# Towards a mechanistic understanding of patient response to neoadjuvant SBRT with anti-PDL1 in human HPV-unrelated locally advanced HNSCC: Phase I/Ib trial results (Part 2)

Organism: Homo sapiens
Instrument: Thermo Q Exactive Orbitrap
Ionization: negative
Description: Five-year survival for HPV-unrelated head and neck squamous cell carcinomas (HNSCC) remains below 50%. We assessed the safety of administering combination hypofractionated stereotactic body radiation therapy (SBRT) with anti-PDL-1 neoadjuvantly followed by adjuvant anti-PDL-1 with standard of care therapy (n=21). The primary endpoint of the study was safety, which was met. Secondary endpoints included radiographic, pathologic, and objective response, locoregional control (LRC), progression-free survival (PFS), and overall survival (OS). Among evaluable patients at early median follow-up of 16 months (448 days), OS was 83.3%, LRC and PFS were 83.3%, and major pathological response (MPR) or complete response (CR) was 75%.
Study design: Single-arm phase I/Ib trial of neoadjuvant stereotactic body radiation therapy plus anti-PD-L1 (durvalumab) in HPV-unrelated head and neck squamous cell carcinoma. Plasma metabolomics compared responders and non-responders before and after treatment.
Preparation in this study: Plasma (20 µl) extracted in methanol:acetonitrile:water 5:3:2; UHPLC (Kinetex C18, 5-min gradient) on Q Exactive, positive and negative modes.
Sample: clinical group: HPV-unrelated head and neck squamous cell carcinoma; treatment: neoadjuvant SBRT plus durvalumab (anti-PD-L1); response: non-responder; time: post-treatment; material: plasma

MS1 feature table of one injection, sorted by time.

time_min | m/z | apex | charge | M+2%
0.07 | 140.009 | 4.9e3 | - | -
0.07 | 166.993 | 4.3e3 | - | -
0.09 | 138.055 | 5.9e3 | - | -
0.09 | 143.035 | 5.9e3 | - | -
0.09 | 149.054 | 5.6e3 | - | -
0.09 | 209.067 | 5.3e3 | - | -
0.09 | 143.007 | 4.5e3 | - | -
0.10 | 246.939 | 7.5e3 | - | -
0.10 | 101.974 | 6.8e3 | - | -
0.10 | 144.065 | 5.4e3 | - | -
0.10 | 154.013 | 5.2e3 | - | -
0.10 | 232.921 | 4.5e3 | - | -
0.11 | 142.995 | 3.9e3 | - | -
0.12 | 391.020 | 5.6e3 | - | -
0.13 | 142.086 | 4.2e3 | - | -
0.15 | 303.952 | 4.3e3 | - | -
0.16 | 261.942 | 7.7e3 | - | -
0.16 | 145.941 | 5.9e3 | - | -
0.16 | 290.934 | 5.7e3 | - | -
0.16 | 203.057 | 3.7e3 | - | -
0.17 | 160.953 | 1.3e4 | - | -
0.17 | 128.003 | 5.1e3 | - | -
0.17 | 173.056 | 4.9e3 | - | -
0.17 | 102.063 | 4.6e3 | - | -
0.17 | 118.028 | 4.6e3 | - | -
0.18 | 195.810 | 1.3e4 | - | -
0.18 | 148.014 | 5.9e3 | - | -
0.18 | 203.946 | 4.4e3 | - | -
0.18 | 142.061 | 4.2e3 | - | -
0.20 | 197.807 | 1.6e4 | - | -
0.20 | 218.959 | 9.1e3 | - | -
0.20 | 146.937 | 7.1e3 | - | -
0.20 | 199.804 | 6.9e3 | - | -
0.20 | 171.955 | 5.6e3 | - | -
0.20 | 207.105 | 4.3e3 | - | -
0.20 | 130.965 | 4.3e3 | - | -
0.20 | 150.001 | 4.1e3 | - | -
0.20 | 147.055 | 3.8e3 | - | -
0.21 | 140.009 | 4.0e3 | - | -
0.21 | 167.070 | 4.0e3 | - | -
0.24 | 93.019 | 5.1e3 | - | -
0.25 | 79.016 | 6.9e3 | - | -
0.25 | 166.025 | 5.8e3 | - | -
0.25 | 106.003 | 4.6e3 | - | -
0.28 | 145.999 | 6.4e3 | - | -
0.28 | 232.921 | 6.0e3 | - | -
0.28 | 172.141 | 5.2e3 | - | -
0.29 | 131.035 | 1.6e4 | - | -
0.29 | 232.997 | 7.8e3 | - | -
0.29 | 133.014 | 5.2e3 | - | -
0.29 | 106.016 | 4.4e3 | - | -
0.29 | 126.038 | 3.7e3 | - | -
0.30 | 158.977 | 1.5e5 | 1 | -
0.30 | 172.993 | 1.4e5 | - | -
0.30 | 187.009 | 9.8e4 | 1 | 15
0.30 | 164.926 | 8.8e4 | 1 | 32
0.30 | 201.025 | 7.3e4 | - | -
0.30 | 136.931 | 4.5e4 | - | -
0.30 | 130.982 | 4.2e4 | - | -
0.30 | 178.942 | 3.7e4 | - | -
0.30 | 242.943 | 3.0e4 | - | -
0.30 | 144.998 | 2.9e4 | - | -
0.30 | 256.959 | 2.7e4 | - | -
0.30 | 178.948 | 2.7e4 | - | -
0.30 | 218.982 | 1.9e4 | - | -
0.30 | 192.964 | 1.9e4 | - | -
0.30 | 162.967 | 1.6e4 | - | -
0.30 | 276.919 | 1.5e4 | - | -
0.30 | 206.979 | 1.5e4 | - | -
0.30 | 191.946 | 1.3e4 | - | -
0.30 | 232.973 | 1.0e4 | - | -
0.30 | 121.941 | 9.0e3 | - | -
0.30 | 220.995 | 8.7e3 | - | -
0.30 | 222.976 | 7.9e3 | - | -
0.30 | 203.982 | 7.8e3 | - | -
0.30 | 302.952 | 7.6e3 | - | -
0.30 | 129.018 | 7.1e3 | - | -
0.30 | 170.081 | 7.1e3 | - | -
0.30 | 197.903 | 7.0e3 | - | -
0.30 | 134.071 | 6.9e3 | - | -
0.30 | 246.886 | 6.7e3 | - | -
0.30 | 159.938 | 6.5e3 | - | -
0.30 | 260.941 | 6.3e3 | - | -
0.30 | 119.033 | 6.2e3 | - | -
0.30 | 226.965 | 5.9e3 | - | -
0.30 | 169.976 | 5.9e3 | - | -
0.30 | 152.034 | 5.7e3 | - | -
0.30 | 128.958 | 5.6e3 | - | -
0.30 | 83.012 | 5.2e3 | - | -
0.30 | 304.950 | 5.1e3 | - | -
0.30 | 139.075 | 4.9e3 | - | -
0.30 | 83.049 | 4.8e3 | - | -
0.30 | 128.009 | 4.6e3 | - | -
0.31 | 128.003 | 4.6e3 | - | -
0.33 | 218.006 | 2.4e4 | - | -
0.33 | 224.938 | 1.8e4 | - | -
0.33 | 284.990 | 7.0e3 | - | -
0.33 | 151.951 | 6.9e3 | - | -
0.33 | 204.977 | 6.6e3 | - | -
0.33 | 161.947 | 6.5e3 | - | -
0.33 | 159.040 | 6.1e3 | - | -
0.33 | 132.943 | 5.5e3 | - | -
0.34 | 208.939 | 9.4e3 | - | -
0.34 | 142.019 | 5.6e3 | - | -
0.34 | 143.035 | 4.3e3 | - | -
0.35 | 221.957 | 4.2e4 | - | -
0.35 | 189.974 | 4.0e4 | - | -
0.35 | 193.926 | 3.1e4 | - | -
0.35 | 208.960 | 1.6e4 | - | -
0.35 | 138.928 | 1.4e4 | - | -
0.35 | 180.939 | 1.2e4 | - | -
0.35 | 270.975 | 1.2e4 | - | -
0.35 | 107.925 | 1.1e4 | - | -
0.35 | 148.948 | 1.1e4 | - | -
0.35 | 190.975 | 1.1e4 | - | -
0.35 | 190.928 | 9.5e3 | - | -
0.35 | 89.924 | 9.3e3 | - | -
0.35 | 175.963 | 7.6e3 | - | -
0.35 | 150.888 | 7.2e3 | - | -
0.35 | 115.002 | 7.1e3 | - | -
0.35 | 288.936 | 6.8e3 | - | -
0.35 | 130.965 | 6.6e3 | - | -
0.35 | 190.967 | 5.7e3 | - | -
0.35 | 108.922 | 4.9e3 | - | -
0.36 | 318.929 | 1.9e4 | - | -
0.36 | 176.959 | 1.2e4 | - | -
0.36 | 194.923 | 7.3e3 | - | -
0.36 | 238.954 | 7.2e3 | - | -
0.36 | 94.924 | 6.3e3 | - | -
0.36 | 187.987 | 6.1e3 | - | -
0.36 | 112.026 | 5.6e3 | - | -
0.36 | 205.072 | 5.4e3 | - | -
0.36 | 316.967 | 4.8e3 | - | -
0.37 | 147.920 | 8.9e3 | - | -
0.37 | 248.924 | 7.8e3 | - | -
0.37 | 161.979 | 6.6e3 | - | -
0.37 | 295.889 | 4.3e3 | - | -
0.37 | 262.939 | 4.2e3 | - | -
0.38 | 235.973 | 7.8e4 | - | -
0.38 | 177.967 | 6.5e4 | - | -
0.38 | 304.914 | 1.7e4 | - | -
0.38 | 332.945 | 1.3e4 | - | -
0.38 | 159.014 | 1.2e4 | - | -
0.38 | 204.966 | 1.1e4 | - | -
0.38 | 147.963 | 9.7e3 | - | -
0.38 | 204.943 | 9.0e3 | - | -
0.38 | 202.025 | 8.0e3 | - | -
0.38 | 125.059 | 7.7e3 | - | -
0.38 | 118.927 | 6.6e3 | - | -
0.38 | 175.951 | 6.0e3 | - | -
0.38 | 190.986 | 5.6e3 | - | -
0.38 | 153.922 | 5.5e3 | - | -
0.38 | 219.007 | 5.1e3 | - | -
0.38 | 323.884 | 4.7e3 | - | -
0.38 | 129.988 | 4.4e3 | - | -
0.38 | 172.976 | 4.4e3 | - | -
0.38 | 185.971 | 4.4e3 | - | -
0.39 | 109.014 | 5.3e3 | - | -
0.39 | 130.094 | 4.5e3 | - | -
0.40 | 346.961 | 8.0e3 | - | -
0.40 | 129.018 | 5.9e3 | - | -
0.40 | 169.122 | 5.5e3 | - | -
0.40 | 189.979 | 5.4e3 | - | -
0.40 | 139.075 | 4.8e3 | - | -
0.42 | 176.949 | 1.2e4 | - | -
0.42 | 145.051 | 1.2e4 | - | -
0.42 | 189.966 | 9.4e3 | - | -
0.42 | 257.925 | 7.1e3 | - | -
0.42 | 102.932 | 6.7e3 | - | -
0.42 | 171.955 | 6.5e3 | - | -
0.42 | 154.013 | 4.3e3 | - | -
0.44 | 107.995 | 1.2e4 | - | -
0.44 | 79.016 | 6.1e3 | - | -
0.44 | 336.902 | 4.7e3 | - | -
0.44 | 246.988 | 4.1e3 | - | -
0.45 | 131.035 | 1.1e4 | - | -
0.45 | 145.014 | 5.5e3 | - | -
0.45 | 106.016 | 4.5e3 | - | -
0.45 | 115.002 | 7.4e3 | - | -
0.45 | 191.056 | 6.3e3 | - | -
0.47 | 243.909 | 1.3e4 | - | -
0.47 | 105.029 | 6.2e3 | - | -
0.47 | 170.081 | 5.4e3 | - | -
0.48 | 160.938 | 3.2e4 | - | -
0.48 | 119.946 | 5.1e3 | - | -
0.48 | 162.018 | 4.6e3 | - | -
0.48 | 194.056 | 4.3e3 | - | -
0.48 | 167.056 | 3.9e3 | - | -
0.49 | 91.930 | 2.5e4 | - | -
0.49 | 162.933 | 1.3e4 | - | -
0.49 | 106.927 | 1.2e4 | - | -
0.49 | 119.961 | 6.0e3 | - | -
0.49 | 76.011 | 5.0e3 | - | -
0.50 | 149.936 | 4.6e4 | - | -
0.50 | 90.932 | 2.4e4 | - | -
0.50 | 176.969 | 9.3e3 | - | -
0.50 | 92.928 | 8.7e3 | - | -
0.50 | 108.027 | 4.6e3 | - | -
0.50 | 138.055 | 4.0e3 | - | -
0.50 | 275.929 | 4.0e3 | - | -
0.50 | 207.941 | 2.9e4 | - | -
0.50 | 220.959 | 2.8e4 | - | -
0.50 | 146.922 | 2.5e4 | - | -
0.50 | 192.927 | 1.6e4 | - | -
0.50 | 222.955 | 1.2e4 | - | -
0.50 | 148.918 | 1.1e4 | - | -
0.50 | 115.002 | 6.5e3 | - | -
0.50 | 132.943 | 5.0e3 | - | -
0.50 | 207.105 | 4.7e3 | - | -
0.51 | 236.971 | 2.5e4 | - | -
0.51 | 135.956 | 6.1e3 | - | -
0.52 | 234.975 | 6.4e4 | - | -
0.52 | 140.070 | 5.5e3 | - | -
0.52 | 124.003 | 4.2e3 | - | -
0.53 | 280.526 | 4.4e4 | - | -
0.54 | 697.010 | 1.0e5 | - | -
0.55 | 969.130 | 1.4e5 | - | -
0.55 | 504.033 | 1.1e5 | - | -
0.55 | 345.995 | 1.0e5 | - | -
0.55 | 303.002 | 9.3e4 | - | -
0.55 | 503.535 | 9.0e4 | - | -
0.55 | 449.152 | 8.5e4 | - | -
0.55 | 605.156 | 7.0e4 | - | -
0.56 | 932.183 | 9.9e4 | - | -
0.56 | 113.023 | 3.9e4 | - | -
0.56 | 260.011 | 1.8e5 | - | -
0.56 | 636.085 | 1.4e5 | - | -
0.56 | 171.498 | 1.3e5 | - | -
0.56 | 246.085 | 1.2e5 | - | -
0.56 | 228.075 | 9.0e4 | - | -
0.56 | 931.183 | 8.0e4 | - | -
0.56 | 77.296 | 6.8e4 | - | -
0.57 | 316.022 | 9.3e4 | - | -
0.57 | 176.001 | 1.7e5 | - | -
0.57 | 581.158 | 1.6e5 | - | -
0.57 | 291.498 | 1.2e5 | - | -
0.57 | 263.078 | 1.1e5 | - | -
0.57 | 227.982 | 1.1e5 | - | -
0.57 | 897.233 | 9.8e4 | - | -
0.57 | 217.015 | 8.7e4 | - | -
0.58 | 69.008 | 1.7e5 | - | -
0.58 | 169.976 | 1.5e5 | - | -
0.58 | 290.673 | 9.6e4 | - | -
0.58 | 185.000 | 7.3e4 | - | -
0.58 | 72.896 | 6.2e4 | - | -
0.58 | 216.019 | 6.1e4 | - | -
0.59 | 185.971 | 1.6e5 | - | -
0.59 | 290.669 | 1.5e5 | - | -
0.59 | 321.041 | 1.4e5 | - | -
0.59 | 130.031 | 1.3e5 | - | -
0.59 | 496.045 | 1.2e5 | - | -
0.59 | 216.990 | 1.2e5 | - | -
0.59 | 955.150 | 1.0e5 | - | -
0.59 | 141.981 | 9.4e4 | - | -
0.59 | 125.985 | 5.9e4 | - | -
0.59 | 625.113 | 1.8e5 | - | -
0.59 | 202.002 | 1.7e5 | - | -
0.59 | 211.987 | 1.7e5 | - | -
0.59 | 189.087 | 1.7e5 | - | -
0.59 | 239.034 | 1.6e5 | - | -
0.59 | 240.990 | 1.6e5 | - | -
0.59 | 175.993 | 1.6e5 | - | -
0.59 | 140.001 | 1.6e5 | - | -
0.59 | 310.012 | 1.5e5 | - | -
0.59 | 255.047 | 1.5e5 | - | -
0.59 | 957.151 | 1.4e5 | - | -
0.59 | 361.020 | 1.3e5 | - | -
0.59 | 290.100 | 1.3e5 | - | -
0.59 | 214.003 | 1.3e5 | - | -
0.59 | 627.112 | 1.2e5 | - | -
0.59 | 337.020 | 1.2e5 | - | -
0.59 | 651.079 | 1.2e5 | - | -
0.59 | 659.568 | 1.2e5 | - | -
0.59 | 226.975 | 1.2e5 | - | -
0.59 | 97.966 | 1.2e5 | - | -
0.59 | 160.976 | 1.2e5 | - | -
0.59 | 240.036 | 1.2e5 | - | -
0.59 | 304.000 | 1.2e5 | - | -
0.59 | 160.024 | 1.1e5 | - | -
0.59 | 183.991 | 1.0e5 | - | -
0.59 | 426.022 | 1.0e5 | - | -
0.59 | 185.513 | 9.9e4 | - | -
0.59 | 87.030 | 9.9e4 | - | -
0.59 | 211.003 | 9.7e4 | - | -
0.59 | 652.078 | 8.9e4 | - | -
0.59 | 855.204 | 8.6e4 | - | -
0.59 | 88.036 | 8.5e4 | - | -
0.59 | 244.001 | 7.9e4 | - | -
0.59 | 159.968 | 6.9e4 | - | -
0.60 | 973.127 | 1.8e5 | - | -
0.60 | 356.992 | 1.2e5 | - | -
0.60 | 129.066 | 1.1e5 | - | -
0.60 | 103.002 | 4.3e4 | - | -
0.61 | 487.060 | 1.5e5 | - | -
0.61 | 521.056 | 1.2e5 | - | -
0.61 | 428.000 | 1.1e5 | - | -
0.61 | 171.138 | 6.6e4 | - | -
0.61 | 663.060 | 1.6e5 | - | -
0.61 | 545.105 | 1.4e5 | - | -
0.61 | 741.065 | 1.2e5 | - | -
0.61 | 503.035 | 1.2e5 | - | -
0.61 | 462.067 | 1.0e5 | - | -
0.61 | 298.807 | 9.5e4 | - | -
0.61 | 547.137 | 6.9e4 | - | -
0.61 | 84.027 | 6.5e4 | - | -
0.61 | 82.040 | 6.3e4 | - | -
0.62 | 185.056 | 1.8e5 | - | -
0.62 | 425.080 | 1.6e5 | - | -
0.62 | 182.996 | 1.4e5 | - | -
0.62 | 388.973 | 1.2e5 | - | -
0.62 | 102.055 | 1.1e5 | - | -
0.62 | 205.035 | 7.7e4 | - | -
0.62 | 115.002 | 6.5e4 | - | -
0.62 | 235.082 | 6.4e4 | - | -
0.62 | 88.986 | 1.5e5 | - | -
0.62 | 229.083 | 1.4e5 | - | -
0.62 | 176.980 | 1.4e5 | - | -
0.62 | 321.966 | 1.4e5 | - | -
0.62 | 171.040 | 1.3e5 | - | -
0.62 | 368.059 | 1.3e5 | - | -
0.62 | 289.995 | 1.2e5 | - | -
0.62 | 681.048 | 9.4e4 | - | -
0.62 | 121.039 | 9.0e4 | - | -
0.62 | 288.998 | 5.4e4 | - | -
0.62 | 119.024 | 4.8e4 | - | -
0.62 | 159.077 | 4.5e4 | - | -
0.63 | 308.098 | 1.6e5 | - | -
0.63 | 152.045 | 1.2e5 | - | -
0.63 | 229.011 | 1.0e5 | - | -
0.63 | 140.045 | 8.6e4 | - | -
0.63 | 220.887 | 7.7e4 | - | -
0.63 | 112.039 | 5.7e4 | - | -
0.63 | 250.860 | 8.6e4 | - | -
0.63 | 126.030 | 5.7e4 | - | -
0.64 | 236.865 | 1.8e5 | - | -
0.64 | 195.810 | 1.6e5 | - | -
0.64 | 102.018 | 1.0e5 | - | -
0.64 | 108.019 | 1.1e5 | - | -
0.64 | 123.019 | 7.0e4 | - | -
0.65 | 186.956 | 1.7e5 | - | -
0.65 | 107.024 | 1.4e5 | - | -
0.65 | 277.054 | 1.0e5 | - | -
0.65 | 148.050 | 7.7e4 | - | -
0.66 | 446.943 | 1.8e5 | - | -
0.66 | 164.956 | 1.7e5 | - | -
0.66 | 125.034 | 1.5e5 | - | -
0.66 | 460.959 | 1.5e5 | - | -
0.66 | 446.981 | 1.1e5 | - | -
0.66 | 172.022 | 1.1e5 | - | -
0.66 | 498.956 | 1.1e5 | - | -
0.66 | 432.966 | 9.8e4 | - | -
0.66 | 485.023 | 9.6e4 | - | -
0.66 | 364.960 | 9.1e4 | - | -
0.66 | 336.947 | 8.8e4 | - | -
0.66 | 137.034 | 8.4e4 | - | -
0.66 | 298.950 | 8.4e4 | - | -
0.66 | 110.023 | 6.7e4 | - | -
0.66 | 432.927 | 6.1e4 | - | -
0.66 | 83.012 | 1.6e5 | - | -
0.66 | 309.068 | 1.5e5 | - | -
0.66 | 271.006 | 1.3e5 | - | -
0.66 | 528.946 | 1.2e5 | - | -
0.66 | 499.040 | 1.1e5 | - | -
0.66 | 353.010 | 1.0e5 | - | -
0.66 | 142.011 | 9.7e4 | - | -
0.66 | 380.953 | 9.5e4 | - | -
0.66 | 160.060 | 6.8e4 | - | -
0.67 | 277.033 | 1.8e5 | - | -
0.67 | 470.033 | 1.2e5 | - | -
0.67 | 222.061 | 1.2e5 | - | -
0.67 | 253.809 | 9.4e4 | - | -
0.67 | 337.054 | 9.1e4 | - | -
0.67 | 293.049 | 8.4e4 | - | -
0.67 | 247.043 | 8.0e4 | - | -
0.67 | 142.050 | 8.0e4 | - | -
0.67 | 389.068 | 7.8e4 | - | -
0.67 | 260.975 | 7.6e4 | - | -
0.67 | 375.015 | 6.9e4 | - | -
0.67 | 278.062 | 1.2e5 | - | -
0.67 | 173.496 | 1.1e5 | - | -
0.67 | 286.997 | 9.5e4 | - | -
0.67 | 360.065 | 9.4e4 | - | -
0.67 | 99.044 | 9.2e4 | - | -
0.67 | 298.807 | 7.3e4 | - | -
0.68 | 120.011 | 9.5e4 | - | -
0.68 | 144.065 | 8.7e4 | - | -
0.68 | 100.039 | 7.7e4 | - | -
0.68 | 416.053 | 7.1e4 | - | -
0.68 | 108.044 | 5.8e4 | - | -
0.68 | 568.773 | 1.8e5 | - | -
0.68 | 154.050 | 1.7e5 | - | -
0.68 | 339.075 | 1.7e5 | - | -
0.68 | 430.068 | 1.6e5 | - | -
0.68 | 230.046 | 1.4e5 | - | -
0.68 | 334.050 | 1.3e5 | - | -
0.68 | 187.097 | 1.2e5 | - | -
0.68 | 512.071 | 9.2e4 | - | -
0.68 | 236.065 | 8.1e4 | - | -
0.68 | 183.027 | 7.6e4 | - | -
0.68 | 173.995 | 7.1e4 | - | -
